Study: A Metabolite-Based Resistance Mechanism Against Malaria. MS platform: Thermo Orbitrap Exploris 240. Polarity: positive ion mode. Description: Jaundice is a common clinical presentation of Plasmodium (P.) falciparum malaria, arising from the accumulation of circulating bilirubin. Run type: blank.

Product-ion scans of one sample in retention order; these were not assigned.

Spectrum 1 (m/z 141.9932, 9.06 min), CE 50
79.9669 ... 95
95.0468 ... 100

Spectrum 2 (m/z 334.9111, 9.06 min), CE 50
64.6767 ... 88
71.6492 ... 98
84.7363 ... 93
86.2951 ... 100
108.0377 ... 99
111.7277 ... 94
132.7233 ... 93
167.8121 ... 86

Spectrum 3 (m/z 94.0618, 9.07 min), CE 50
47.0532 ... 100
69.9576 ... 9
69.9967 ... 10
70.9748 ... 9
94.0645 ... 18

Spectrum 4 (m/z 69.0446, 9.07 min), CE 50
42.2680 ... 10
47.1247 ... 9
58.8045 ... 11
69.0446 ... 100

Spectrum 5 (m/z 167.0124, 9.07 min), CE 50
45.1038 ... 63
48.9147 ... 54
84.9597 ... 100
96.6408 ... 82

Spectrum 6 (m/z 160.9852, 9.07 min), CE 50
41.7488 ... 100
48.2726 ... 76
78.8167 ... 81
84.3178 ... 81
108.5695 ... 93

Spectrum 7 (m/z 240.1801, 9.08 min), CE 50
62.1116 ... 95
72.0502 ... 97
73.1662 ... 95
78.5244 ... 100
95.3910 ... 92
114.7207 ... 98

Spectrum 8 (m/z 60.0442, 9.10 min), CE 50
42.0337 ... 3
43.0178 ... 35
47.0768 ... 1
60.0443 ... 100

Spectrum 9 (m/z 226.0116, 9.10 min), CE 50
66.8848 ... 71
66.9362 ... 81
104.6168 ... 70
109.5717 ... 76
132.5506 ... 100
132.9790 ... 72

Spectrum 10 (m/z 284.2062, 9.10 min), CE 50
135.1698 ... 92
138.0137 ... 96
170.6046 ... 100

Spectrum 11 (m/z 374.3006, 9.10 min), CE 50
58.3834 ... 98
59.1264 ... 87
71.1162 ... 91
112.8627 ... 88
237.6193 ... 100

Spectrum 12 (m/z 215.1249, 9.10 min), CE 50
86.0752 ... 100
87.0036 ... 88
134.0937 ... 85
191.2241 ... 88

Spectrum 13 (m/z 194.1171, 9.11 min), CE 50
58.0653 ... 24
107.0492 ... 23
135.0441 ... 100
194.1176 ... 61

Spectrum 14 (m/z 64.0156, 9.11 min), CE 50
42.6419 ... 96
49.8180 ... 98
56.2620 ... 95
59.5938 ... 100
61.6378 ... 97

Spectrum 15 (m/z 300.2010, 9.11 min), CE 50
54.8730 ... 79
94.7998 ... 89
198.8104 ... 76
246.7273 ... 78
284.7569 ... 100

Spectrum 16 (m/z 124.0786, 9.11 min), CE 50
59.0594 ... 82
68.0093 ... 15
77.0700 ... 100
83.0602 ... 20
124.0765 ... 24

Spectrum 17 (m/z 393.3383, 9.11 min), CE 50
73.0763 ... 19
78.1001 ... 20
154.8555 ... 20
322.2511 ... 100

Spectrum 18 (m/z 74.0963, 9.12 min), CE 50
46.0650 ... 10
74.0963 ... 100

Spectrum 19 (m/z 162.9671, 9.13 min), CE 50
51.0164 ... 87
72.0032 ... 100
92.3394 ... 85
128.2809 ... 97
146.3672 ... 86
160.1206 ... 76

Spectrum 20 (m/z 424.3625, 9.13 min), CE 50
65.7833 ... 93
72.9932 ... 79
81.5898 ... 100
92.7444 ... 96
169.9435 ... 87

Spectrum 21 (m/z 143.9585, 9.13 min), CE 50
43.1851 ... 16
45.1757 ... 13
72.0808 ... 100
84.8237 ... 16
85.2900 ... 15
94.9356 ... 17
118.5219 ... 14

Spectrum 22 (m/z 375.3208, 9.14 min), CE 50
56.3531 ... 88
67.9400 ... 92
70.4053 ... 79
73.3390 ... 88
162.1421 ... 89
253.8627 ... 100

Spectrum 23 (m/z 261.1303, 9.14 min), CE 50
116.8258 ... 70
123.7454 ... 73
127.3680 ... 78
261.1327 ... 100

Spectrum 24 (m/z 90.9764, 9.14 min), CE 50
146.3338 ... 91
262.4617 ... 94
416.7231 ... 93
501.0538 ... 100
831.6682 ... 95

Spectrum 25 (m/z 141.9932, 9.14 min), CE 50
59.9302 ... 62
98.9847 ... 67
118.9667 ... 100

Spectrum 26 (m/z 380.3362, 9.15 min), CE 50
54.1332 ... 100
152.2953 ... 88
261.4378 ... 85
338.0175 ... 98

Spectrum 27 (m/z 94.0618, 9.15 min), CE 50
47.0532 ... 100
47.4502 ... 36
50.5848 ... 41
94.0654 ... 75

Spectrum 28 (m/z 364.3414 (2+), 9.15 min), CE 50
78.1075 ... 100
173.0631 ... 72
222.3590 ... 83
563.2139 ... 78
574.7812 ... 73
693.3522 ... 73
714.8833 ... 90

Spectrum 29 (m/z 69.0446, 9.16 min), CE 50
40.7718 ... 9
43.3313 ... 10
69.0446 ... 100

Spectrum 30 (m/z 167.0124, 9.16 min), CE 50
84.9599 ... 100
89.9974 ... 38
98.8920 ... 40

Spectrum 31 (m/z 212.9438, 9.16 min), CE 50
54.3945 ... 85
60.4149 ... 89
74.2274 ... 81
146.9992 ... 87
181.0135 ... 100

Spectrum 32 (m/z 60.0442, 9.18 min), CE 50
42.0336 ... 2
43.0178 ... 35
60.0443 ... 100

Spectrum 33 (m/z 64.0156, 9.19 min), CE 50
49.7192 ... 100

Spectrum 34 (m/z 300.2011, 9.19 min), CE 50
63.5386 ... 80
67.1000 ... 100
82.0823 ... 88
93.5376 ... 87
111.6127 ... 81
201.6109 ... 95
263.4722 ... 91
266.9854 ... 88

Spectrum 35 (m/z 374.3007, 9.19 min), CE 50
69.8050 ... 98
106.8152 ... 100
147.4105 ... 93

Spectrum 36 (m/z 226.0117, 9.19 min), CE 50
116.7910 ... 86
134.8248 ... 100
138.6871 ... 88
164.6179 ... 83

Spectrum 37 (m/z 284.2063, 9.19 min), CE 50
56.9938 ... 82
196.3622 ... 100

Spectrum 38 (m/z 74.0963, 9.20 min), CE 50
46.0651 ... 10
74.0964 ... 100

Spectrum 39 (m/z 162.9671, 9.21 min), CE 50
94.6153 ... 90
109.7634 ... 87
119.2450 ... 100

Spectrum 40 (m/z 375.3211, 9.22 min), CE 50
54.3754 ... 85
64.5226 ... 74
66.2364 ... 73
83.8801 ... 84
89.1940 ... 100
179.4019 ... 77
201.6980 ... 84
309.7562 ... 82
356.8880 ... 97

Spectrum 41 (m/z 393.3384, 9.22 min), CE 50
74.4050 ... 18
91.2691 ... 18
134.3107 ... 19
251.1675 ... 30
322.2513 ... 100

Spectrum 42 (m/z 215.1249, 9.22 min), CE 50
57.5491 ... 67
101.3423 ... 66
103.2538 ... 73
129.9273 ... 59
194.7385 ... 68
207.1371 ... 66
215.1251 ... 100

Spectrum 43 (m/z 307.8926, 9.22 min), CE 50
50.4087 ... 87
57.5290 ... 89
78.9291 ... 92
80.2302 ... 94
82.6579 ... 91
84.8118 ... 88
90.9764 ... 94
132.4371 ... 91
185.4102 ... 78
214.8970 ... 100

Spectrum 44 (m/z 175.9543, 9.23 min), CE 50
45.3794 ... 92
53.4785 ... 90
80.5476 ... 100
105.5384 ... 89
132.1785 ... 96
138.3236 ... 96
145.5836 ... 90

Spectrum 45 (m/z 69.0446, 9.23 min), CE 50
69.0447 ... 100

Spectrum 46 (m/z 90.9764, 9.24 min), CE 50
56.1240 ... 100
63.7086 ... 100

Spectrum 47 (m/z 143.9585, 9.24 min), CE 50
47.2097 ... 18
72.0807 ... 100
94.5379 ... 18
136.3223 ... 18

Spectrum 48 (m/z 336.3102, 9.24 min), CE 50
52.8963 ... 100
67.0124 ... 79
126.9983 ... 83
193.0572 ... 89
274.8396 ... 95

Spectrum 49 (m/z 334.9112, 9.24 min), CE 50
128.5236 ... 81
214.8760 ... 93
270.8687 ... 100

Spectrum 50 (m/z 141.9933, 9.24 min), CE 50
44.8244 ... 87
45.9484 ... 90
48.7853 ... 72
50.2738 ... 82
55.2629 ... 75
55.8087 ... 79
59.7413 ... 77
69.1745 ... 77
81.7621 ... 78
96.5447 ... 80
111.5889 ... 82
118.9671 ... 100
139.8784 ... 85

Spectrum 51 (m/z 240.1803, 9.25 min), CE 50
60.2983 ... 69
75.5802 ... 74
81.3528 ... 72
94.7478 ... 77
140.9728 ... 100
